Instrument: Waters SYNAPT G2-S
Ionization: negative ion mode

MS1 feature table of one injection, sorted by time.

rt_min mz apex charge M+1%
8.04 631.384 2.4e3 - -
8.04 305.142 9.6e2 - -
8.04 328.158 7.4e2 - -
8.04 313.236 7.0e2 - -
8.06 259.064 6.4e2 - -
8.06 350.034 4.1e2 - -
8.08 445.222 1.3e3 - -
8.08 777.367 2.7e2 1 64
8.08 499.719 2.6e2 - -
8.10 293.211 1.3e3 1 12
8.10 185.118 3.9e2 - -
8.10 293.177 3.1e2 - -
8.10 361.197 2.6e2 - -
8.12 275.058 1.0e3 - -
8.12 343.247 4.2e2 - -
8.12 794.400 2.7e2 - -
8.15 315.253 1.1e3 - -
8.17 377.159 9.1e2 - -
8.17 355.248 4.0e2 - -
8.17 279.123 3.0e2 - -
8.17 204.030 2.8e2 - -
8.19 237.112 1.6e3 1 18
8.19 443.205 6.4e2 - -
8.19 271.063 4.8e2 - -
8.19 210.087 4.8e2 - -
8.19 343.127 4.0e2 - -
8.19 638.327 3.5e2 - -
8.20 299.094 3.2e2 - -
8.22 702.279 1.1e3 1 50
8.22 271.228 4.9e2 - -
8.22 394.168 3.2e2 - -
8.24 209.084 2.5e3 - -
8.24 351.180 1.3e3 1 21
8.27 365.196 9.7e2 1 21
8.27 524.277 6.8e2 - -
8.27 530.069 3.9e2 1 40
8.27 334.173 3.7e2 - -
8.27 277.144 3.3e2 - -
8.27 391.172 2.6e2 - -
8.28 299.220 3.6e2 - -
8.28 361.078 3.4e2 - -
8.28 393.190 3.3e2 - -
8.30 387.093 1.6e3 1 16
8.30 225.076 6.3e2 - -
8.30 337.033 3.2e2 - -
8.34 279.232 4.3e3 - -
8.34 307.154 1.8e3 1 22
8.34 249.112 1.0e3 1 20
8.34 602.356 5.6e2 - -
8.34 181.086 4.7e2 - -
8.34 304.158 2.6e2 - -
8.35 333.169 1.3e3 - -
8.35 391.175 8.4e2 1 28
8.35 566.246 6.7e2 - -
8.35 1087.493 5.7e2 1 64
8.35 793.408 4.2e2 - -
8.35 526.250 2.7e2 - -
8.35 269.044 2.6e2 - -
8.37 689.313 6.5e2 - -
8.37 390.139 5.5e2 - -
8.39 295.227 3.7e3 - -
8.39 444.077 1.6e3 - -
8.39 498.287 4.2e2 1 43
8.39 484.070 3.6e2 - -
8.39 269.212 3.0e2 - -
8.40 412.140 2.1e3 1 22
8.40 711.292 3.3e2 1 72
8.40 464.100 2.8e2 - -
8.42 1088.499 4.6e2 1 50
8.42 446.078 4.0e2 1 26
8.45 445.079 4.4e2 - -
8.45 690.316 3.1e2 - -
8.45 278.915 3.1e2 - -
8.47 255.233 5.6e2 - -
8.47 498.290 3.7e2 - -
8.48 367.211 5.3e2 1 31
8.50 293.211 7.3e2 - -
8.52 1087.498 7.3e2 - -
8.54 363.180 2.2e3 1 23
8.54 670.403 1.9e3 1 34
8.54 541.031 3.6e2 - -
8.54 953.427 2.5e2 - -
8.55 313.238 7.5e2 - -
8.55 271.228 5.1e2 - -
8.55 269.211 4.6e2 - -
8.55 258.991 3.9e2 - -
8.55 371.150 2.6e2 - -
8.57 297.243 9.3e2 1 20
8.57 263.128 7.8e2 - -
8.57 371.243 6.1e2 - -
8.59 452.276 3.1e3 - -
8.59 373.165 1.1e3 - -
8.60 342.139 6.8e2 - -
8.60 279.123 3.6e2 - -
8.63 342.136 6.5e2 - -
8.63 791.382 5.8e2 1 33
8.63 480.304 2.8e2 - -
8.65 343.141 3.0e2 - -
8.67 793.400 4.3e2 - -
8.68 493.037 4.2e2 - -
8.68 566.749 3.9e2 - -
8.68 319.155 3.4e2 - -
8.70 269.212 5.1e2 - -
8.70 343.226 3.1e2 - -
8.70 1088.491 2.5e2 - -
8.72 373.169 2.6e2 - -
8.74 566.346 5.0e3 1 35
8.74 281.247 1.2e3 - -
8.74 450.359 5.6e2 - -
8.74 500.224 4.0e2 - -
8.75 357.143 4.4e2 - -
8.77 251.128 2.5e3 1 13
8.77 271.227 4.3e2 - -
8.77 792.389 3.0e2 - -
8.83 295.227 1.2e3 1 24
8.83 955.452 9.2e2 - -
8.85 580.361 4.5e3 - -
8.85 331.068 3.1e2 - -
8.85 333.171 2.8e2 - -
8.87 462.297 8.3e2 1 37
8.87 550.348 4.0e2 - -
8.88 552.365 2.0e3 - -
8.90 492.344 1.3e3 - -
8.92 299.258 3.8e3 1 21
8.92 500.226 8.7e2 2 39
8.92 301.157 4.3e2 - -
8.94 447.133 3.2e2 - -
8.95 791.389 4.9e2 - -
8.97 550.351 2.8e2 1 56
9.02 610.371 3.7e3 1 31
9.02 347.185 1.1e3 - -
9.02 956.455 4.2e2 1 35
9.02 325.108 2.8e2 - -
9.02 433.236 2.8e2 - -
9.03 297.243 1.1e3 - -
9.05 301.156 5.0e2 - -
9.07 345.169 9.6e2 1 28
9.10 321.042 2.7e2 - -
9.12 571.287 5.1e2 1 42
9.12 636.389 4.1e2 - -
9.12 298.245 2.8e2 - -
9.20 301.217 3.7e3 - -
9.20 347.186 1.6e3 1 23
9.20 401.142 7.4e2 - -
9.20 361.202 6.6e2 - -
9.20 271.227 6.0e2 - -
9.20 429.288 3.1e2 - -
9.20 453.201 2.7e2 - -
9.20 793.393 2.5e2 - -
9.22 508.340 2.4e3 - -
9.22 283.263 2.2e3 - -
9.22 112.986 2.9e2 - -
9.23 415.249 8.8e2 - -
9.27 377.142 3.8e3 - -
9.28 339.127 8.7e2 - -
9.30 189.039 4.0e2 - -
9.32 321.046 3.2e2 - -
9.32 194.905 2.6e2 - -
9.36 955.459 4.3e2 - -
9.36 359.185 3.7e2 - -
9.38 299.258 5.9e2 1 24
9.38 327.254 5.3e2 - -
9.40 271.227 2.7e3 - -
9.42 429.265 3.5e2 - -
9.43 325.182 2.6e2 - -
9.47 361.201 1.8e3 1 26
9.48 351.147 3.8e2 - -
9.50 330.171 3.4e2 - -
9.52 253.216 1.1e3 - -
9.58 351.217 7.3e2 - -
9.58 265.146 3.3e2 - -
9.63 189.039 4.6e2 - -
9.65 330.174 4.0e2 - -
9.65 377.272 3.0e2 - -
9.67 413.270 9.2e2 - -
9.67 551.041 4.2e2 - -
9.67 339.148 3.2e2 - -
9.68 457.315 4.0e2 - -
9.68 371.127 2.7e2 - -
9.70 279.232 8.5e2 - -
9.73 367.158 1.8e3 1 26
9.73 547.013 4.4e2 - -
9.73 141.939 2.7e2 - -
9.75 525.034 9.0e2 - -
9.75 439.182 2.9e2 - -
9.75 530.070 2.6e2 - -
9.75 547.020 2.5e2 - -
9.76 191.949 3.5e2 - -
9.78 117.928 3.7e2 - -
9.78 261.043 2.7e2 - -
9.78 533.231 2.7e2 - -
9.83 431.190 4.8e2 - -
9.87 383.188 4.9e2 - -
9.88 551.048 4.2e2 - -
9.93 353.163 1.9e3 - -
9.93 265.108 1.2e3 1 16
9.93 365.233 3.7e2 - -
9.93 339.193 3.2e2 - -
9.93 251.129 2.8e2 - -
9.95 255.232 4.0e3 1 16
